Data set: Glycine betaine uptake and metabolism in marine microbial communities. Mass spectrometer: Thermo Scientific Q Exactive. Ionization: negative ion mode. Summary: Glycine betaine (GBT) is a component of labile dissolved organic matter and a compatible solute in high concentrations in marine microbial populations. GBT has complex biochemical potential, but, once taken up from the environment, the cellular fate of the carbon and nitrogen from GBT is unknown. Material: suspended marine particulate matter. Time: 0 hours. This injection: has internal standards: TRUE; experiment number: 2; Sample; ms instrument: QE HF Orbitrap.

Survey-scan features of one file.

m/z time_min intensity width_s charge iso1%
134.035 19.51 8.8e5 6 - -
131.035 19.51 8.5e5 6 - -
105.045 19.51 7.6e5 5 - -
122.035 19.51 7.3e5 7 - -
118.040 19.51 7.0e5 6 - -
121.051 19.51 6.8e5 6 - -
90.970 19.54 2.4e6 11 - -
60.983 19.62 1.4e6 16 - -
90.970 19.70 2.5e6 19 - -
60.983 19.75 1.4e6 13 - -
109.040 19.78 1.7e6 16 - -
60.996 19.82 6.5e6 6 - -
61.995 19.92 1.1e7 698 - -
83.024 19.97 2.5e6 9 - -
60.983 19.97 1.0e6 5 - -
65.013 19.97 9.7e5 4 - -
92.024 19.97 8.6e5 5 - -
61.114 19.98 8.0e5 27 - -
60.870 19.98 7.5e5 4 - -
90.970 20.01 2.4e6 8 - -
60.870 20.03 8.1e5 19 - -
107.035 20.14 2.8e6 9 - -
109.040 20.14 2.8e6 8 - -
83.024 20.14 2.3e6 23 - -
68.013 20.14 1.2e6 26 - -
136.051 20.14 9.1e5 8 - -
122.035 20.14 9.0e5 7 - -
82.029 20.15 8.2e5 8 - -
90.970 20.19 2.3e6 10 - -
61.001 20.19 1.5e6 73 - -
60.996 20.22 7.2e6 26 - -
60.983 20.22 1.4e6 16 - -
65.013 20.23 9.5e5 15 - -
107.035 20.25 2.6e6 16 - -
145.051 20.25 1.2e6 9 - -
148.051 20.25 1.1e6 8 - -
120.056 20.25 7.0e5 17 - -
134.035 20.27 7.7e5 20 - -
60.870 20.33 7.6e5 10 - -
60.983 20.34 1.2e6 5 - -
61.002 20.38 1.1e6 5 - -
60.996 20.39 7.3e6 70 1 3
109.040 20.39 2.0e6 4 - -
100.984 20.45 1.1e6 17 - -
60.983 20.50 1.4e6 4 - -
60.870 20.56 8.7e5 11 - -
65.013 20.64 1.2e6 4 - -
145.051 20.64 1.1e6 5 - -
122.035 20.64 9.5e5 7 - -
148.051 20.64 8.8e5 7 - -
68.013 20.64 8.8e5 8 - -
136.051 20.64 8.6e5 8 - -
134.035 20.64 8.4e5 7 - -
66.009 20.64 7.3e5 4 - -
100.984 20.66 1.6e6 14 - -
61.000 20.67 1.3e6 8 - -
90.970 20.70 2.2e6 8 - -
60.983 20.80 1.4e6 7 - -
61.001 20.80 9.4e5 7 - -
60.870 20.88 7.5e5 12 - -
60.983 20.99 1.3e6 8 - -
90.970 21.00 2.3e6 19 - -
94.992 21.00 9.0e5 161 - -
107.036 21.08 1.4e6 8 - -
60.870 21.08 7.2e5 9 - -
100.984 21.19 1.4e6 13 - -
61.001 21.27 1.6e6 29 - -
118.040 21.27 7.5e5 6 - -
120.056 21.27 7.4e5 11 - -
60.983 21.38 1.2e6 15 - -
61.000 21.44 1.2e6 31 - -
60.983 21.47 1.4e6 11 - -
180.957 21.49 1.1e6 6 1 18
156.942 21.49 8.7e5 11 - -
162.959 21.50 5.3e7 5 - -
228.932 21.50 4.7e7 4 - -
188.939 21.50 2.4e7 5 - -
294.904 21.50 2.3e7 4 - -
122.966 21.50 2.3e7 5 - -
334.897 21.50 2.2e7 4 - -
100.984 21.50 1.3e7 6 - -
166.957 21.50 1.2e7 6 1 2
80.011 21.50 4.3e6 6 1 2
60.008 21.50 1.5e6 87 - -
246.930 21.50 1.0e6 6 - -
222.915 21.50 8.5e5 6 - -
400.868 21.52 1.8e7 4 - -
106.040 21.53 2.7e7 5 1 5
145.051 21.53 4.9e6 5 - -
131.035 21.53 4.8e6 5 - -
130.040 21.53 2.8e6 5 - -
132.056 21.53 2.4e6 6 - -
157.051 21.53 1.5e6 5 - -
189.078 21.53 1.4e6 6 - -
159.067 21.53 1.2e6 5 - -
202.073 21.53 1.2e6 7 - -
158.046 21.53 8.9e5 5 - -
144.056 21.53 8.6e5 5 - -
171.067 21.53 8.2e5 5 - -
148.051 21.55 5.6e6 5 1 7
163.062 21.55 3.2e6 6 - -
118.040 21.55 3.1e6 5 - -
150.066 21.55 2.0e6 5 - -
111.055 21.55 1.7e6 4 - -
135.055 21.55 1.4e6 7 - -
177.078 21.55 1.3e6 5 - -
110.043 21.55 7.2e5 6 - -
172.062 21.55 7.0e5 5 - -
